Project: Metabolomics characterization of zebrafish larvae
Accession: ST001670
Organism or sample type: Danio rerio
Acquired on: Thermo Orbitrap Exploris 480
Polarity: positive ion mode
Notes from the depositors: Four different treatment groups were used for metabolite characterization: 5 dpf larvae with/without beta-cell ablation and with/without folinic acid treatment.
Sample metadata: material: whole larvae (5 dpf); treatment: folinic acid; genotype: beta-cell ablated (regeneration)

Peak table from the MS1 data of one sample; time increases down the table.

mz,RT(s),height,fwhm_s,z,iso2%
221.077,449,1.9e5,5,-,-
255.145,449,1.8e5,4,-,-
692.285,449,1.4e5,3,-,-
274.125,449,1.4e5,4,-,-
106.086,449,1.4e5,4,-,-
234.109,449,1.3e5,4,-,-
459.050,449,1.2e5,7,-,-
447.112,449,1.2e5,4,-,-
199.144,449,1.1e5,3,-,-
413.124,449,1.1e5,3,-,-
221.017,449,9.5e4,9,-,-
283.019,449,9.3e4,6,-,-
617.023,449,8.7e4,3,-,-
768.033,449,8.6e4,3,-,-
133.059,449,8.6e4,3,-,-
320.108,449,6.6e5,3,-,-
218.059,449,6.5e5,4,-,-
627.950,449,5.9e5,5,1,16
307.083,449,5.8e5,3,2,-
522.019,449,4.5e5,5,-,-
447.068,449,3.8e5,3,-,-
164.093,449,3.2e5,5,-,-
319.606,449,2.3e5,3,-,-
313.596,449,2.3e5,3,-,-
332.193,449,2.1e5,3,-,-
544.991,449,2.0e5,5,-,-
213.025,449,1.8e5,5,-,-
285.119,449,1.7e5,6,-,-
314.171,449,1.6e5,4,-,-
344.085,449,1.4e5,6,-,-
360.081,449,1.4e5,5,-,-
525.028,449,1.3e5,5,-,-
201.033,449,1.3e5,4,-,-
294.181,449,1.3e5,4,-,-
240.012,449,1.2e5,10,-,-
263.028,449,1.2e5,8,-,-
545.957,449,1.1e5,5,-,-
589.010,449,1.1e5,5,-,-
152.049,449,1.1e5,4,-,-
334.150,449,1.0e5,5,-,-
564.922,449,1.0e5,6,-,-
270.119,449,9.1e4,5,-,-
356.105,449,8.3e4,3,-,-
100.076,449,7.9e4,14,-,-
160.097,449,7.8e4,7,-,-
213.096,449,7.7e4,3,-,-
312.192,449,7.6e4,3,-,-
642.968,449,7.4e4,5,-,-
556.138,449,7.4e4,3,-,-
563.923,449,7.3e4,6,-,-
158.118,449,7.1e4,4,-,-
637.203,450,6.4e5,5,-,-
271.104,450,5.3e5,5,1,-
625.182,450,4.6e5,4,-,-
214.099,450,4.4e5,5,-,-
183.061,450,3.7e5,13,-,-
142.035,450,3.3e5,13,-,-
350.085,450,1.6e5,5,-,-
636.199,450,1.6e5,5,-,-
257.053,450,1.5e5,5,-,-
354.092,450,1.3e5,6,-,-
624.178,450,1.1e5,3,-,-
586.018,450,1.1e5,5,-,-
579.184,450,8.3e4,3,-,-
635.134,450,8.1e4,4,-,-
521.016,450,7.8e4,3,-,-
602.170,450,7.3e4,3,-,-
199.999,451,1.9e5,11,-,-
653.225,451,1.4e5,4,-,-
199.039,451,1.1e5,14,-,-
669.079,451,9.4e4,3,-,-
661.185,451,8.6e4,3,-,-
162.095,451,8.4e4,9,-,-
887.916,451,6.5e5,3,-,-
888.070,451,5.7e5,7,-,-
93.059,451,5.7e5,5,-,-
349.136,451,1.9e5,4,-,-
744.229,451,1.6e5,3,-,-
482.150,451,1.5e5,3,-,-
597.052,451,1.1e5,5,-,-
480.018,451,1.0e5,5,-,-
407.165,451,9.7e4,8,-,-
334.091,451,9.7e4,5,-,-
251.028,451,9.6e4,5,-,-
93.065,451,9.6e4,6,-,-
376.146,451,9.5e4,3,-,-
322.070,451,8.4e4,3,-,-
695.128,451,7.6e4,3,-,-
333.140,451,7.2e4,5,-,-
140.002,452,6.0e5,12,-,-
335.095,452,5.2e5,4,-,-
888.301,452,4.8e5,4,-,-
888.379,452,3.7e5,5,-,-
167.048,452,3.4e5,12,-,-
352.122,452,2.5e5,4,-,-
888.533,452,2.2e5,3,-,-
124.024,452,2.1e5,9,-,-
578.031,452,1.4e5,3,-,-
319.125,452,1.2e5,6,-,-
494.997,452,1.2e5,3,-,-
887.762,452,1.2e5,8,-,-
601.058,452,9.6e4,3,-,-
770.278,452,9.3e4,3,-,-
255.035,452,8.4e4,4,-,-
888.687,452,8.3e4,7,-,-
589.054,452,7.9e4,3,-,-
715.362,452,7.5e4,4,-,-
887.993,453,7.3e5,4,-,-
495.999,453,7.3e5,5,-,-
170.033,453,4.7e5,5,-,-
168.103,453,4.4e5,5,-,-
154.059,453,4.1e5,5,-,-
513.027,453,4.1e5,6,-,-
367.150,453,3.7e5,6,1,-
249.156,453,3.6e5,7,-,-
639.074,453,3.5e5,4,-,-
132.072,453,3.2e5,4,-,-
191.066,453,3.0e5,4,-,-
163.110,453,2.5e5,4,-,-
888.611,453,2.5e5,3,-,-
158.012,453,2.2e5,12,-,-
214.067,453,1.9e5,5,-,-
574.024,453,1.9e5,3,-,-
82.537,453,1.3e5,10,-,-
168.109,453,1.3e5,3,-,-
506.945,453,1.2e5,5,-,-
306.177,453,8.8e4,4,-,-
502.003,453,6.4e5,6,1,-
85.076,453,5.1e5,3,-,-
132.085,453,4.8e5,5,-,-
132.087,453,1.6e5,5,-,-
101.071,453,1.6e5,7,-,-
358.113,453,1.3e5,4,-,-
167.099,453,1.2e5,3,-,-
230.045,453,1.1e5,5,-,-
197.090,453,1.0e5,5,-,-
547.972,453,9.6e4,6,-,-
889.991,453,9.0e4,5,-,-
86.063,453,8.9e4,12,-,-
200.068,453,7.6e4,4,-,-
888.455,454,2.0e5,5,-,-
156.042,454,1.6e5,7,-,-
112.076,454,8.1e4,5,-,-
512.024,454,7.5e4,5,-,-
887.840,455,2.6e5,6,-,-
376.183,455,1.3e5,3,-,-
483.992,455,6.9e5,5,1,-
87.044,455,2.7e5,3,-,-
86.060,455,2.7e5,3,-,-
144.102,455,2.4e5,6,-,-
199.001,455,9.9e4,11,-,-
200.023,455,9.5e4,13,-,-
618.983,455,8.5e4,5,-,-
496.015,456,4.4e5,5,-,-
488.235,456,4.2e5,4,1,-
118.061,456,3.4e5,4,-,-
283.045,456,3.2e5,5,-,-
649.022,456,1.9e5,4,-,-
118.123,456,1.8e5,11,-,-
217.118,456,1.7e5,5,-,-
243.109,456,1.1e5,7,-,-
230.090,456,1.1e5,5,-,-
199.108,456,1.1e5,3,-,-
202.056,456,8.5e4,6,-,-
158.117,456,7.5e4,6,-,-
495.011,456,7.3e4,3,-,-
164.008,457,1.7e5,5,-,-
514.325,457,1.1e5,4,-,-
146.092,457,7.7e4,11,-,-
197.129,457,5.8e5,5,-,-
539.017,457,4.8e5,5,-,-
228.143,457,4.6e5,4,1,-
323.075,457,4.0e5,14,-,-
291.130,457,3.8e5,5,-,-
389.180,457,3.5e5,5,-,-
515.329,457,2.9e5,6,-,-
231.170,457,2.9e5,5,-,-
187.108,457,2.9e5,6,-,-
514.299,457,1.5e5,4,-,-
534.173,457,1.4e5,3,-,-
237.012,457,1.3e5,4,-,-
227.139,457,1.2e5,9,-,-
538.014,457,1.1e5,5,-,-
405.198,457,8.5e4,3,-,-
265.043,457,7.8e4,4,-,-
244.130,457,7.5e4,3,-,-
179.982,457,7.4e4,5,-,-
107.065,457,7.4e4,8,-,-
523.998,458,7.3e5,5,1,-
74.060,458,6.8e5,6,-,-
109.081,458,6.1e5,5,-,-
252.144,458,4.7e5,9,-,-
79.043,458,4.5e5,5,-,-
124.024,458,1.7e5,3,-,-
385.219,458,1.3e5,5,-,-
224.128,458,1.1e5,5,-,-
502.216,458,1.0e5,3,-,-
111.092,458,9.9e4,90,-,-
105.068,458,9.0e4,4,-,-
129.066,458,9.0e4,7,-,-
91.070,458,8.2e4,5,-,-
424.193,458,7.8e4,5,-,-
124.073,458,7.6e4,5,-,-
166.115,459,4.5e5,4,-,-
181.106,459,2.9e5,5,-,-
391.182,459,2.6e5,5,-,-
332.145,459,2.2e5,6,-,-
125.000,459,2.1e5,7,-,-
454.135,459,2.0e5,6,-,-
152.071,459,1.9e5,5,-,-
296.091,459,1.8e5,4,-,-
199.144,459,1.5e5,8,-,-
218.114,459,1.1e5,4,-,-
246.206,459,9.6e4,9,-,-
340.100,459,9.5e4,5,-,-
419.188,459,8.5e4,6,-,-
459.146,459,7.3e4,6,-,-
441.111,459,6.5e5,5,1,8
84.044,459,5.6e5,2,-,-
166.102,459,2.5e5,5,-,-
183.128,459,1.4e5,4,-,-
270.110,459,1.1e5,4,-,-
425.044,459,9.4e4,7,-,-
82.048,459,8.3e4,5,-,-
202.072,459,8.0e4,18,-,-
189.123,460,2.9e5,5,-,-
131.069,460,1.7e5,5,-,-
177.087,460,1.6e5,5,-,-
316.163,460,1.3e5,4,-,-
115.087,461,1.3e5,19,-,-
519.155,461,1.2e5,5,-,-
294.145,461,1.1e5,5,-,-
507.133,461,1.1e5,5,-,-
366.145,461,9.0e4,3,-,-
520.157,461,6.1e5,5,1,9
410.221,461,2.4e5,5,-,-
366.214,461,1.4e5,4,-,-
377.167,461,1.4e5,4,-,-
190.119,461,1.3e5,10,-,-
288.096,461,1.3e5,5,-,-
261.102,461,1.1e5,8,-,-
153.084,462,7.0e5,6,-,-
441.176,462,7.0e5,3,-,-
148.074,462,6.4e5,6,-,-
169.058,462,6.1e5,6,-,-
176.128,462,4.0e5,7,-,-
375.224,462,3.1e5,4,1,-
315.115,462,2.7e5,5,-,-
229.067,462,2.3e5,6,-,-
226.050,462,2.1e5,4,-,-
331.093,462,2.1e5,3,-,-
304.162,462,1.9e5,4,-,-
439.117,462,1.6e5,5,-,-
153.090,462,1.5e5,6,-,-
210.072,462,1.5e5,4,-,-
305.134,462,1.4e5,5,-,-
135.060,462,1.3e5,5,-,-
152.081,462,1.2e5,6,-,-
654.072,462,1.1e5,7,-,-
360.151,462,1.1e5,3,-,-
298.053,462,8.5e4,4,-,-
267.023,462,8.4e4,5,-,-
171.076,462,8.2e4,7,-,-
200.197,462,7.6e4,26,-,-
425.266,462,7.6e4,5,-,-
409.218,462,7.2e4,5,-,-
206.055,463,6.3e5,10,-,-
87.092,463,4.2e5,4,-,-
76.076,463,4.1e5,5,-,-
242.115,463,3.4e5,4,-,-
103.087,463,2.1e5,7,-,-
238.045,463,2.1e5,5,-,-
185.071,463,2.0e5,6,-,-
275.081,463,1.9e5,5,-,-
341.128,463,1.9e5,5,-,-
89.055,463,1.8e5,5,-,-
325.092,463,1.4e5,5,-,-
222.077,463,1.2e5,4,-,-
254.019,463,1.1e5,5,-,-
403.230,463,7.9e4,10,-,-
405.209,463,6.7e5,5,1,-
222.029,463,5.5e5,8,-,-
198.052,463,3.2e5,5,-,-
399.129,463,2.3e5,4,-,-
362.133,463,2.2e5,4,-,-
185.032,463,2.0e5,7,-,-
293.146,463,1.4e5,4,-,-
86.096,463,1.1e5,83,-,-
193.155,463,7.6e4,6,-,-
196.073,464,1.0e5,7,-,-
446.138,465,5.8e5,7,1,-
213.123,465,4.1e5,8,-,-
385.129,465,3.0e5,5,1,-
258.145,465,2.4e5,5,-,-
256.150,465,2.0e5,5,-,-
276.155,465,1.7e5,5,-,-
204.098,465,1.3e5,4,-,-
182.092,465,1.0e5,17,-,-
120.102,465,7.7e4,14,-,-
361.183,465,3.5e5,5,1,-
110.057,465,1.7e5,7,-,-
418.230,465,1.4e5,5,-,-
87.092,466,2.5e5,3,-,-
83.060,466,9.4e4,9,-,-
202.065,467,7.5e4,13,-,-
432.122,468,2.6e5,5,1,-
262.051,468,2.0e5,13,-,-
377.203,468,1.4e5,6,-,-
322.187,468,1.3e5,8,-,-
371.113,468,9.1e4,6,-,-
327.112,468,8.6e4,9,-,-
586.320,468,8.6e4,5,-,-
120.066,468,7.2e5,4,-,-
139.068,468,6.1e5,7,-,-
198.087,468,4.9e5,19,-,-
87.055,468,3.8e5,6,-,-
88.039,468,3.6e5,7,-,-
389.215,468,3.2e5,5,1,-
333.177,468,3.2e5,5,1,12
192.123,468,3.1e5,21,1,-
253.130,468,2.3e5,15,-,-
277.109,468,2.2e5,5,-,-
260.102,468,2.1e5,5,-,-
259.085,468,2.0e5,8,-,-
185.114,468,1.9e5,5,-,-
163.071,468,1.8e5,6,-,-
267.070,468,1.5e5,9,-,-
391.194,468,1.1e5,4,-,-
376.129,468,1.1e5,5,-,-
369.061,468,8.7e4,28,-,-
384.150,468,8.1e4,5,-,-
167.090,468,7.9e4,4,-,-
242.135,469,6.6e5,5,-,-
168.077,469,4.7e5,9,1,-
441.155,469,3.2e5,4,1,-
173.092,469,2.2e5,9,-,-
227.114,469,1.7e5,6,-,-
241.131,469,1.3e5,4,-,-
285.176,469,1.2e5,9,-,-
298.097,469,8.4e4,5,-,-
102.091,470,1.5e5,23,-,-
386.113,470,1.3e5,6,-,-
384.129,470,1.0e5,8,-,-
190.082,470,1.8e5,4,-,-
338.145,470,1.3e5,7,1,-
363.188,471,2.4e5,6,1,-
282.156,471,1.4e5,6,-,-
101.017,471,9.2e4,13,-,-
174.087,471,8.8e4,14,-,-
264.119,472,4.5e5,5,1,-
149.018,472,1.0e5,13,-,-
266.124,474,4.3e5,6,1,-
360.150,474,2.8e5,6,-,-
116.071,474,1.6e5,15,-,-
248.113,474,7.3e4,6,-,-
365.106,474,2.2e5,6,1,-
343.124,474,1.7e5,4,-,-
460.240,474,1.5e5,6,1,-
286.140,474,1.3e5,7,1,-
148.025,474,9.0e4,14,-,-
244.140,474,8.9e4,6,-,-
152.057,474,7.9e4,26,-,-
310.176,475,2.1e5,10,1,-
303.031,475,1.7e5,6,-,-
381.080,475,9.3e4,6,-,-
252.109,475,8.0e4,15,-,-
305.027,475,7.5e4,7,-,-
216.134,475,7.1e4,6,-,-
373.208,476,8.2e4,5,-,-
359.193,477,5.1e5,6,1,-
408.232,477,1.6e5,7,-,-
393.250,477,1.5e5,6,-,-
122.081,477,8.7e4,17,-,-
361.183,477,7.5e4,7,-,-
170.092,477,4.0e5,11,1,-
339.176,477,3.9e5,5,1,-
367.066,477,2.2e5,29,-,-
387.199,477,1.2e5,5,-,-
280.128,477,1.2e5,6,-,-
213.098,477,9.8e4,6,-,-
319.180,477,9.1e4,5,-,-
304.162,478,6.4e5,5,1,-
320.184,478,4.2e5,5,-,-
157.074,478,2.0e5,27,1,-
294.181,478,1.8e5,6,1,-
351.176,478,1.2e5,6,1,-
371.187,478,1.2e5,6,-,-
110.071,479,7.3e5,6,-,-
81.045,479,6.4e5,3,-,-
111.055,479,5.0e5,10,1,-
364.703,479,2.4e5,7,2,-
108.056,479,2.3e5,10,-,-
377.146,479,1.3e5,6,-,-
290.184,479,5.0e5,5,-,-
272.018,479,3.4e5,57,-,-
280.139,479,2.2e5,6,1,-
165.088,479,1.3e5,20,-,-
274.013,479,1.3e5,57,-,-
289.180,479,8.8e4,6,-,-
393.120,479,8.0e4,5,-,-
